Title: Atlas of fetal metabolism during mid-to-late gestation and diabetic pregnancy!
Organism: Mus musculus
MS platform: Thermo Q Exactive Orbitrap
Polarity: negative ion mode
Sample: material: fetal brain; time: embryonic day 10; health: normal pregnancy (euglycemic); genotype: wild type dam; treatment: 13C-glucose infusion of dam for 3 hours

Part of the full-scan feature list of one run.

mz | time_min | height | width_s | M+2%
159.076 | 6.16 | 2.6e4 | 22 | -
141.066 | 6.16 | 2.2e4 | 25 | -
339.191 | 6.16 | 2.1e4 | 16 | -
154.013 | 6.16 | 2.0e4 | 29 | -
552.259 | 6.16 | 1.8e4 | 16 | -
369.098 | 6.16 | 1.8e4 | 16 | -
244.118 | 6.16 | 1.8e4 | 74 | -
304.080 | 6.16 | 1.8e4 | 13 | -
167.012 | 6.16 | 1.7e4 | 19 | -
326.062 | 6.16 | 1.5e4 | 13 | -
256.086 | 6.16 | 1.3e4 | 19 | -
193.071 | 6.16 | 1.3e4 | 26 | -
263.077 | 6.16 | 1.2e4 | 23 | -
386.181 | 6.16 | 1.0e4 | 44 | -
204.030 | 6.16 | 1.0e4 | 16 | -
138.039 | 6.21 | 1.3e5 | 23 | -
96.976 | 6.21 | 8.5e4 | 300 | -
120.065 | 6.21 | 6.6e4 | 23 | -
343.063 | 6.21 | 6.2e4 | 35 | -
137.035 | 6.21 | 5.7e4 | 19 | -
137.985 | 6.21 | 5.7e4 | 32 | -
157.013 | 6.21 | 3.4e4 | 32 | -
205.071 | 6.21 | 3.2e4 | 26 | -
135.022 | 6.21 | 3.1e4 | 26 | -
140.001 | 6.21 | 2.4e4 | 19 | -
169.049 | 6.21 | 2.1e4 | 25 | -
198.076 | 6.21 | 1.6e4 | 26 | -
295.083 | 6.21 | 1.4e4 | 13 | -
201.087 | 6.21 | 1.3e4 | 13 | -
220.118 | 6.26 | 1.5e5 | 23 | -
185.006 | 6.26 | 1.1e5 | 26 | -
73.028 | 6.26 | 9.5e4 | 29 | -
262.129 | 6.26 | 9.4e4 | 16 | -
158.117 | 6.26 | 9.2e4 | 23 | -
245.114 | 6.26 | 8.5e4 | 29 | -
99.044 | 6.26 | 7.3e4 | 23 | -
203.092 | 6.26 | 6.5e4 | 26 | -
225.037 | 6.26 | 5.8e4 | 16 | -
338.003 | 6.26 | 5.7e4 | 19 | -
203.103 | 6.26 | 4.6e4 | 23 | -
159.040 | 6.26 | 4.5e4 | 19 | -
171.999 | 6.26 | 3.8e4 | 26 | -
83.012 | 6.26 | 3.7e4 | 23 | -
417.151 | 6.26 | 3.7e4 | 19 | -
243.027 | 6.26 | 2.5e4 | 19 | -
323.098 | 6.26 | 2.5e4 | 26 | -
178.108 | 6.26 | 2.3e4 | 23 | -
174.076 | 6.26 | 2.2e4 | 42 | -
206.102 | 6.26 | 2.2e4 | 19 | -
304.101 | 6.26 | 2.1e4 | 26 | -
162.040 | 6.26 | 2.1e4 | 39 | -
211.039 | 6.26 | 1.9e4 | 19 | -
224.056 | 6.26 | 1.9e4 | 16 | -
182.999 | 6.26 | 1.8e4 | 35 | -
160.060 | 6.26 | 1.8e4 | 16 | -
193.035 | 6.26 | 1.7e4 | 26 | -
139.036 | 6.26 | 1.6e4 | 13 | -
524.258 | 6.26 | 1.5e4 | 13 | -
436.122 | 6.26 | 1.5e4 | 16 | -
111.019 | 6.31 | 1.7e5 | 23 | -
141.016 | 6.31 | 1.4e5 | 26 | -
327.159 | 6.31 | 9.2e4 | 29 | -
362.102 | 6.31 | 7.8e4 | 19 | -
347.058 | 6.31 | 5.7e4 | 19 | -
155.993 | 6.31 | 5.5e4 | 29 | -
410.177 | 6.31 | 5.2e4 | 16 | -
160.097 | 6.31 | 5.1e4 | 23 | -
383.203 | 6.31 | 4.4e4 | 19 | -
290.068 | 6.31 | 3.6e4 | 29 | -
406.182 | 6.31 | 3.5e4 | 16 | -
401.123 | 6.31 | 3.2e4 | 13 | -
160.024 | 6.31 | 2.6e4 | 45 | -
204.087 | 6.31 | 2.5e4 | 23 | -
88.003 | 6.31 | 2.2e4 | 33 | -
174.991 | 6.31 | 2.2e4 | 16 | -
144.029 | 6.31 | 2.2e4 | 36 | -
175.024 | 6.31 | 2.1e4 | 29 | -
544.307 | 6.31 | 2.1e4 | 16 | -
97.026 | 6.31 | 2.0e4 | 19 | -
182.979 | 6.31 | 1.9e4 | 58 | -
160.948 | 6.31 | 1.8e4 | 235 | -
144.102 | 6.31 | 1.8e4 | 20 | -
420.026 | 6.31 | 1.7e4 | 23 | -
206.988 | 6.31 | 1.5e4 | 19 | -
258.074 | 6.31 | 1.5e4 | 13 | -
200.980 | 6.31 | 1.4e4 | 16 | -
262.144 | 6.31 | 1.2e4 | 35 | -
157.061 | 6.31 | 1.2e4 | 20 | -
195.050 | 6.31 | 1.2e4 | 19 | -
236.077 | 6.37 | 1.6e5 | 23 | -
190.013 | 6.37 | 7.5e4 | 26 | -
299.073 | 6.37 | 6.2e4 | 20 | -
383.113 | 6.37 | 5.8e4 | 20 | -
224.998 | 6.37 | 4.7e4 | 26 | -
130.013 | 6.37 | 2.2e4 | 26 | -
126.030 | 6.37 | 2.0e4 | 75 | -
217.107 | 6.37 | 2.0e4 | 27 | -
246.981 | 6.37 | 1.9e4 | 19 | -
428.103 | 6.37 | 1.7e4 | 16 | -
182.976 | 6.37 | 1.7e4 | 97 | -
218.066 | 6.37 | 1.6e4 | 16 | -
231.087 | 6.37 | 1.5e4 | 71 | -
356.119 | 6.37 | 1.3e4 | 16 | -
207.050 | 6.37 | 1.3e4 | 29 | -
127.050 | 6.37 | 1.2e4 | 20 | -
158.045 | 6.37 | 1.2e4 | 19 | -
362.986 | 6.37 | 1.1e4 | 13 | -
292.068 | 6.37 | 1.0e4 | 13 | -
135.069 | 6.43 | 8.9e4 | 16 | -
135.033 | 6.43 | 3.6e4 | 36 | -
400.109 | 6.43 | 3.5e4 | 16 | -
315.092 | 6.43 | 3.1e4 | 13 | -
296.134 | 6.43 | 2.8e4 | 13 | -
195.074 | 6.43 | 2.6e4 | 20 | -
327.056 | 6.43 | 2.5e4 | 26 | -
370.098 | 6.43 | 1.7e4 | 13 | -
191.055 | 6.43 | 1.6e4 | 23 | -
390.097 | 6.43 | 1.5e4 | 16 | -
161.056 | 6.43 | 1.4e4 | 20 | -
135.039 | 6.43 | 1.2e4 | 20 | -
135.037 | 6.43 | 1.2e4 | 13 | -
178.902 | 6.43 | 1.1e4 | 38 | -
198.038 | 6.43 | 1.0e4 | 32 | -
239.003 | 6.48 | 1.4e5 | 26 | -
134.987 | 6.48 | 9.5e4 | 33 | -
135.034 | 6.48 | 6.2e4 | 30 | -
157.010 | 6.48 | 5.1e4 | 13 | -
386.972 | 6.48 | 4.8e4 | 20 | -
135.046 | 6.48 | 4.7e4 | 30 | -
309.994 | 6.48 | 4.7e4 | 17 | -
333.994 | 6.48 | 4.6e4 | 23 | -
267.025 | 6.48 | 3.8e4 | 13 | -
188.938 | 6.48 | 3.6e4 | 58 | -
156.942 | 6.48 | 3.5e4 | 39 | -
238.006 | 6.48 | 3.4e4 | 26 | -
135.050 | 6.48 | 3.3e4 | 26 | -
185.025 | 6.48 | 2.6e4 | 20 | -
310.991 | 6.48 | 2.5e4 | 17 | -
207.029 | 6.48 | 2.2e4 | 26 | -
135.035 | 6.48 | 2.0e4 | 23 | -
394.957 | 6.48 | 1.4e4 | 13 | -
268.071 | 6.48 | 1.3e4 | 13 | -
316.980 | 6.53 | 8.7e4 | 23 | -
279.052 | 6.53 | 8.0e4 | 17 | -
303.058 | 6.53 | 6.8e4 | 17 | -
135.071 | 6.53 | 6.3e4 | 17 | -
135.023 | 6.53 | 6.2e4 | 36 | -
282.119 | 6.53 | 4.9e4 | 33 | -
134.988 | 6.53 | 4.6e4 | 23 | -
178.071 | 6.53 | 4.1e4 | 26 | -
94.992 | 6.53 | 3.4e4 | 91 | -
271.067 | 6.53 | 3.2e4 | 17 | -
140.964 | 6.53 | 2.6e4 | 39 | -
315.984 | 6.53 | 2.5e4 | 23 | -
166.061 | 6.53 | 2.2e4 | 75 | -
316.003 | 6.59 | 1.4e5 | 17 | -
318.001 | 6.59 | 1.2e5 | 17 | -
196.073 | 6.59 | 6.6e4 | 17 | -
140.918 | 6.59 | 6.2e4 | 20 | -
142.916 | 6.59 | 6.0e4 | 23 | -
433.063 | 6.59 | 3.2e4 | 20 | -
346.117 | 6.59 | 2.6e4 | 20 | -
406.128 | 6.59 | 2.5e4 | 20 | -
270.946 | 6.59 | 2.2e4 | 17 | -
210.003 | 6.59 | 2.1e4 | 17 | -
328.924 | 6.59 | 1.8e4 | 66 | -
332.859 | 6.64 | 8.2e4 | 27 | -
257.819 | 6.64 | 8.1e4 | 13 | -
255.822 | 6.64 | 7.7e4 | 16 | -
224.012 | 6.64 | 6.7e4 | 33 | -
192.987 | 6.64 | 6.6e4 | 17 | -
217.029 | 6.64 | 3.8e4 | 26 | -
110.974 | 6.64 | 3.7e4 | 23 | -
216.953 | 6.64 | 3.5e4 | 17 | -
325.094 | 6.64 | 3.4e4 | 17 | -
256.878 | 6.64 | 3.3e4 | 27 | -
214.955 | 6.64 | 3.3e4 | 13 | -
260.980 | 6.64 | 2.2e4 | 17 | -
316.879 | 6.64 | 2.0e4 | 26 | -
156.004 | 6.64 | 2.0e4 | 20 | -
272.943 | 6.64 | 2.0e4 | 13 | -
250.947 | 6.64 | 1.9e4 | 43 | -
152.938 | 6.64 | 1.7e4 | 20 | -
201.076 | 6.70 | 1.3e5 | 23 | -
127.025 | 6.70 | 1.2e5 | 20 | -
215.032 | 6.70 | 1.1e5 | 46 | -
260.997 | 6.70 | 1.1e5 | 20 | -
96.993 | 6.70 | 7.9e4 | 16 | -
330.861 | 6.70 | 7.2e4 | 27 | -
320.092 | 6.70 | 6.9e4 | 20 | -
134.893 | 6.70 | 6.6e4 | 20 | -
201.801 | 6.70 | 6.2e4 | 20 | -
255.881 | 6.70 | 5.2e4 | 27 | -
572.079 | 6.70 | 4.9e4 | 20 | -
253.883 | 6.70 | 4.8e4 | 23 | -
138.874 | 6.70 | 4.5e4 | 16 | -
172.829 | 6.70 | 4.4e4 | 40 | -
320.076 | 6.70 | 3.8e4 | 23 | -
136.876 | 6.70 | 3.6e4 | 16 | -
139.014 | 6.70 | 2.9e4 | 43 | -
74.961 | 6.70 | 2.9e4 | 30 | -
98.955 | 6.70 | 2.8e4 | 23 | -
169.833 | 6.70 | 2.6e4 | 16 | -
132.919 | 6.70 | 2.1e4 | 23 | -
184.953 | 6.70 | 1.9e4 | 43 | -
167.836 | 6.70 | 1.9e4 | 13 | -
259.058 | 6.70 | 1.8e4 | 16 | -
223.068 | 6.75 | 1.4e5 | 23 | -
232.924 | 6.75 | 1.2e5 | 43 | -
304.015 | 6.75 | 1.2e5 | 20 | -
262.995 | 6.75 | 1.1e5 | 20 | -
306.012 | 6.75 | 9.8e4 | 23 | -
170.832 | 6.75 | 9.4e4 | 36 | -
287.911 | 6.75 | 8.8e4 | 30 | -
347.102 | 6.75 | 7.8e4 | 27 | -
132.953 | 6.75 | 7.5e4 | 20 | -
96.978 | 6.75 | 7.3e4 | 30 | -
196.064 | 6.75 | 7.1e4 | 26 | -
150.885 | 6.75 | 6.8e4 | 16 | -
152.882 | 6.75 | 6.6e4 | 16 | -
132.867 | 6.75 | 6.1e4 | 49 | -
329.922 | 6.75 | 6.0e4 | 20 | -
168.835 | 6.75 | 5.9e4 | 40 | -
228.993 | 6.75 | 5.8e4 | 46 | -
285.045 | 6.75 | 5.6e4 | 20 | -
311.911 | 6.75 | 5.3e4 | 23 | -
268.901 | 6.75 | 5.3e4 | 30 | -
364.888 | 6.75 | 5.2e4 | 30 | -
96.972 | 6.75 | 4.8e4 | 16 | -
273.101 | 6.75 | 4.5e4 | 26 | -
96.921 | 6.75 | 4.5e4 | 16 | -
225.065 | 6.75 | 4.3e4 | 23 | -
364.984 | 6.75 | 4.0e4 | 33 | -
361.974 | 6.75 | 3.8e4 | 16 | -
203.055 | 6.75 | 3.8e4 | 27 | -
363.971 | 6.75 | 3.7e4 | 16 | -
289.908 | 6.75 | 3.5e4 | 30 | -
218.940 | 6.75 | 3.2e4 | 23 | -
96.971 | 6.75 | 3.0e4 | 20 | -
406.901 | 6.75 | 3.0e4 | 40 | -
108.901 | 6.75 | 2.9e4 | 16 | -
110.898 | 6.75 | 2.8e4 | 13 | -
154.879 | 6.75 | 2.8e4 | 13 | -
98.992 | 6.75 | 2.8e4 | 20 | -
220.936 | 6.75 | 2.7e4 | 78 | -
363.022 | 6.75 | 2.7e4 | 16 | -
390.885 | 6.75 | 2.7e4 | 20 | -
252.941 | 6.75 | 2.7e4 | 20 | -
187.091 | 6.75 | 2.6e4 | 23 | -
358.125 | 6.75 | 2.4e4 | 37 | -
388.877 | 6.75 | 2.4e4 | 13 | -
226.012 | 6.75 | 2.3e4 | 33 | -
176.903 | 6.75 | 2.3e4 | 13 | -
216.087 | 6.75 | 2.2e4 | 65 | -
174.828 | 6.75 | 2.0e4 | 30 | -
457.145 | 6.75 | 2.0e4 | 16 | -
346.071 | 6.75 | 1.9e4 | 16 | -
269.015 | 6.75 | 1.9e4 | 13 | -
108.936 | 6.75 | 1.9e4 | 16 | -
190.035 | 6.75 | 1.9e4 | 74 | -
308.009 | 6.75 | 1.8e4 | 13 | -
212.056 | 6.75 | 1.8e4 | 13 | -
134.916 | 6.75 | 1.7e4 | 23 | -
154.036 | 6.75 | 1.7e4 | 23 | -
154.927 | 6.75 | 1.6e4 | 13 | -
372.863 | 6.75 | 1.6e4 | 13 | -
136.862 | 6.75 | 1.6e4 | 30 | -
162.838 | 6.81 | 1.1e5 | 23 | -
160.841 | 6.81 | 1.0e5 | 23 | -
181.028 | 6.81 | 7.4e4 | 33 | -
212.927 | 6.81 | 7.1e4 | 30 | -
418.111 | 6.81 | 4.9e4 | 26 | -
326.064 | 6.81 | 4.5e4 | 16 | -
134.864 | 6.81 | 3.9e4 | 43 | -
176.055 | 6.81 | 3.8e4 | 23 | -
390.981 | 6.81 | 3.6e4 | 26 | -
417.179 | 6.81 | 3.5e4 | 36 | -
164.835 | 6.81 | 3.4e4 | 23 | -
220.057 | 6.81 | 2.6e4 | 13 | -
208.853 | 6.81 | 2.6e4 | 23 | -
290.905 | 6.81 | 2.4e4 | 26 | -
98.940 | 6.81 | 2.2e4 | 16 | -
370.866 | 6.81 | 2.0e4 | 13 | -
191.066 | 6.81 | 1.9e4 | 20 | -
233.923 | 6.81 | 1.9e4 | 37 | -
72.992 | 6.81 | 1.9e4 | 43 | -
275.097 | 6.81 | 1.9e4 | 16 | -
139.983 | 6.86 | 1.2e5 | 20 | -
193.012 | 6.86 | 1.2e5 | 20 | -
242.033 | 6.86 | 1.1e5 | 20 | -
308.098 | 6.86 | 8.2e4 | 23 | -
96.958 | 6.86 | 7.2e4 | 26 | -
216.029 | 6.86 | 6.2e4 | 23 | -
96.943 | 6.86 | 5.8e4 | 26 | -
321.049 | 6.86 | 5.7e4 | 23 | -
247.040 | 6.86 | 5.1e4 | 20 | -
216.050 | 6.86 | 4.9e4 | 26 | -
195.009 | 6.86 | 4.2e4 | 16 | -
290.088 | 6.86 | 3.9e4 | 20 | -
189.087 | 6.86 | 3.2e4 | 23 | -
247.050 | 6.86 | 2.9e4 | 16 | -
192.050 | 6.86 | 2.9e4 | 13 | -
193.001 | 6.86 | 2.7e4 | 13 | -
360.086 | 6.86 | 2.5e4 | 20 | -
191.973 | 6.86 | 2.4e4 | 13 | -
208.965 | 6.86 | 2.2e4 | 23 | -
250.050 | 6.86 | 1.8e4 | 20 | -
176.008 | 6.92 | 1.6e5 | 20 | -
288.120 | 6.92 | 1.1e5 | 23 | -
182.935 | 6.92 | 9.1e4 | 62 | -
189.076 | 6.92 | 9.0e4 | 36 | -
194.976 | 6.92 | 5.7e4 | 20 | -
178.006 | 6.92 | 5.3e4 | 16 | -
96.979 | 6.92 | 3.5e4 | 26 | -
321.001 | 6.92 | 3.4e4 | 16 | -
319.003 | 6.92 | 3.1e4 | 23 | -
161.008 | 6.92 | 3.1e4 | 49 | -
300.001 | 6.92 | 2.9e4 | 17 | -
366.885 | 6.92 | 2.8e4 | 23 | -
208.902 | 6.92 | 2.7e4 | 23 | -
214.995 | 6.92 | 2.6e4 | 33 | -
72.008 | 6.92 | 2.4e4 | 26 | -
208.968 | 6.92 | 2.3e4 | 23 | -
270.898 | 6.92 | 2.3e4 | 26 | -
256.049 | 6.92 | 2.3e4 | 23 | -
229.048 | 6.92 | 2.0e4 | 13 | -
226.996 | 6.98 | 1.5e5 | 46 | -
369.015 | 6.98 | 1.5e5 | 17 | -
395.012 | 6.98 | 1.0e5 | 20 | -
133.051 | 6.98 | 8.7e4 | 204 | -
71.012 | 6.98 | 7.7e4 | 39 | -
403.053 | 6.98 | 7.1e4 | 17 | -
253.009 | 6.98 | 6.8e4 | 17 | -
195.019 | 6.98 | 6.6e4 | 23 | -
195.059 | 6.98 | 6.6e4 | 20 | -
376.065 | 6.98 | 5.7e4 | 23 | -
259.091 | 6.98 | 4.5e4 | 13 | -
250.036 | 6.98 | 3.4e4 | 17 | -
195.057 | 6.98 | 3.2e4 | 20 | -
391.109 | 6.98 | 3.2e4 | 13 | -
179.034 | 6.98 | 3.1e4 | 29 | -
182.930 | 6.98 | 3.1e4 | 89 | -
174.007 | 6.98 | 2.5e4 | 13 | -
195.014 | 6.98 | 2.4e4 | 26 | -
195.062 | 6.98 | 2.1e4 | 23 | -
118.084 | 6.98 | 2.0e4 | 20 | -
281.073 | 6.98 | 1.8e4 | 23 | -
293.015 | 6.98 | 1.6e4 | 13 | -
99.044 | 6.98 | 1.1e4 | 13 | -
377.001 | 7.03 | 1.1e5 | 26 | -
294.069 | 7.03 | 7.9e4 | 13 | -
242.079 | 7.03 | 7.7e4 | 16 | -
362.102 | 7.03 | 7.1e4 | 36 | -
239.077 | 7.03 | 5.4e4 | 23 | -
435.134 | 7.03 | 3.2e4 | 13 | -
201.070 | 7.03 | 3.0e4 | 23 | -
206.045 | 7.03 | 2.9e4 | 17 | -
394.015 | 7.03 | 2.6e4 | 20 | -
399.094 | 7.03 | 2.4e4 | 13 | -
122.966 | 7.03 | 2.4e4 | 13 | -
118.064 | 7.03 | 2.4e4 | 17 | -
369.993 | 7.03 | 1.6e4 | 13 | -
115.016 | 7.03 | 1.6e4 | 23 | -
181.965 | 7.09 | 1.2e5 | 13 | -
221.052 | 7.09 | 1.1e5 | 20 | -
195.078 | 7.09 | 8.2e4 | 29 | -
143.034 | 7.09 | 6.2e4 | 32 | -
190.533 | 7.09 | 5.1e4 | 26 | -
298.028 | 7.09 | 4.8e4 | 26 | -
223.049 | 7.09 | 4.1e4 | 13 | -
229.082 | 7.09 | 4.0e4 | 42 | -
344.092 | 7.09 | 2.1e4 | 23 | -
256.095 | 7.14 | 1.7e5 | 23 | -
197.021 | 7.14 | 1.2e5 | 23 | -
182.020 | 7.14 | 9.4e4 | 26 | -
375.949 | 7.14 | 9.0e4 | 16 | -
195.081 | 7.14 | 8.7e4 | 23 | -
387.164 | 7.14 | 8.5e4 | 13 | -
282.051 | 7.14 | 6.8e4 | 16 | -
152.043 | 7.14 | 5.1e4 | 26 | -
233.030 | 7.14 | 3.1e4 | 20 | -
94.969 | 7.14 | 2.7e4 | 91 | -
173.956 | 7.14 | 2.4e4 | 20 | -
206.031 | 7.14 | 1.9e4 | 36 | -
219.087 | 7.14 | 1.9e4 | 56 | -
364.091 | 7.19 | 1.7e5 | 22 | -
159.065 | 7.19 | 1.5e5 | 29 | -
277.058 | 7.19 | 1.2e5 | 16 | -
401.945 | 7.19 | 1.1e5 | 38 | -
231.098 | 7.19 | 9.9e4 | 26 | -
187.060 | 7.19 | 9.9e4 | 26 | -
299.968 | 7.19 | 9.4e4 | 41 | -
298.971 | 7.19 | 8.6e4 | 38 | -
138.029 | 7.19 | 8.3e4 | 26 | -
506.124 | 7.19 | 7.9e4 | 16 | -
318.076 | 7.19 | 7.3e4 | 23 | -
272.999 | 7.19 | 6.7e4 | 41 | -
327.086 | 7.19 | 6.0e4 | 23 | -
527.087 | 7.19 | 5.3e4 | 32 | -
419.956 | 7.19 | 3.7e4 | 38 | -
